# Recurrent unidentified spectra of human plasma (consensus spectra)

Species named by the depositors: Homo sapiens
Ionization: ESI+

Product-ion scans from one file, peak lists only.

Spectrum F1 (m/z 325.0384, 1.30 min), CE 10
	174.0137 ... 0.469
	182.0812 ... 0.020
	192.0380 ... 0.033
	308.1127 ... 0.036
	325.0382 ... 1.000

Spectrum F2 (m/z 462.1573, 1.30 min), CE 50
	62.9818 ... 0.150
	120.0031 ... 0.113
	162.0501 ... 1.000
	172.0344 ... 0.180
	219.0715 ... 0.214
	230.0511 ... 0.113
	234.0461 ... 0.297
	260.0617 ... 0.140
	276.0931 ... 0.114
	299.0725 ... 0.126
	317.0831 ... 0.224
	333.1145 ... 0.279
	345.0781 ... 0.113
	363.0887 ... 0.134

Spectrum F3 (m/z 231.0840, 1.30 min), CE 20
	70.0649 ... 0.013
	80.9479 ... 0.006
	84.9596 ... 0.006
	114.0659 ... 0.027
	140.0016 ... 0.006
	142.0860 ... 0.011
	143.0896 ... 0.016
	158.0125 ... 0.007
	185.0961 ... 0.044
	186.0075 ... 0.038
	204.0178 ... 0.057
	222.0283 ... 0.007
	231.0840 ... 1.000

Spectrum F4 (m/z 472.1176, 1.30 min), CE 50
	62.9820 ... 0.123
	123.0530 ... 0.074
	132.9874 ... 0.053
	154.9693 ... 1.000
	194.9617 ... 0.058
	212.9723 ... 0.436
	235.0691 ... 0.052
	280.0906 ... 0.101

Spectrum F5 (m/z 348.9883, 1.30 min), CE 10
	130.0498 ... 0.039
	219.9458 ... 0.071
	237.9564 ... 0.129
	288.0388 ... 0.012
	313.0116 ... 0.273
	314.0145 ... 0.018
	348.9883 ... 1.000

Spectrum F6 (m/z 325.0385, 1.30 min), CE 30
	136.0757 ... 0.047
	148.0757 ... 0.045
	165.0546 ... 0.062
	174.0137 ... 1.000
	192.0379 ... 0.043
	280.1178 ... 0.061
	308.1127 ... 0.034

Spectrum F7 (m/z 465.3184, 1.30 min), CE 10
	464.9494 ... 0.015
	465.3182 ... 1.000
	465.7956 ... 0.010

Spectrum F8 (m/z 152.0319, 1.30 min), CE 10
	89.0599 ... 0.012
	110.0601 ... 0.020
	152.0319 ... 1.000

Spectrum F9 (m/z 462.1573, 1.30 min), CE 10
	426.0818 ... 0.011
	442.1515 ... 0.007
	462.1569 ... 1.000

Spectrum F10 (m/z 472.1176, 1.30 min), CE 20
	236.9982 ... 0.033
	258.9801 ... 0.114
	280.0904 ... 1.000
	280.9620 ... 0.185
	281.0938 ... 0.077
	368.9788 ... 0.038

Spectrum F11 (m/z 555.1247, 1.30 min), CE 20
	297.0393 ... 0.238
	314.0659 ... 0.070
	315.0499 ... 1.000
	316.0532 ... 0.063
	333.0603 ... 0.041
	425.0978 ... 0.031
	425.9703 ... 0.042
	426.0815 ... 0.568
	427.0851 ... 0.058
	444.0923 ... 0.048

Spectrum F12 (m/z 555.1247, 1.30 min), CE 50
	140.0021 ... 0.249
	158.0127 ... 0.519
	167.9970 ... 0.060
	176.0232 ... 0.152
	186.0075 ... 0.409
	204.0181 ... 1.000
	222.0286 ... 0.339
	223.0399 ... 0.069
	251.0341 ... 0.073
	252.0657 ... 0.055
	269.0446 ... 0.267
	287.0551 ... 0.109
	315.0500 ... 0.149
	339.9694 ... 0.050
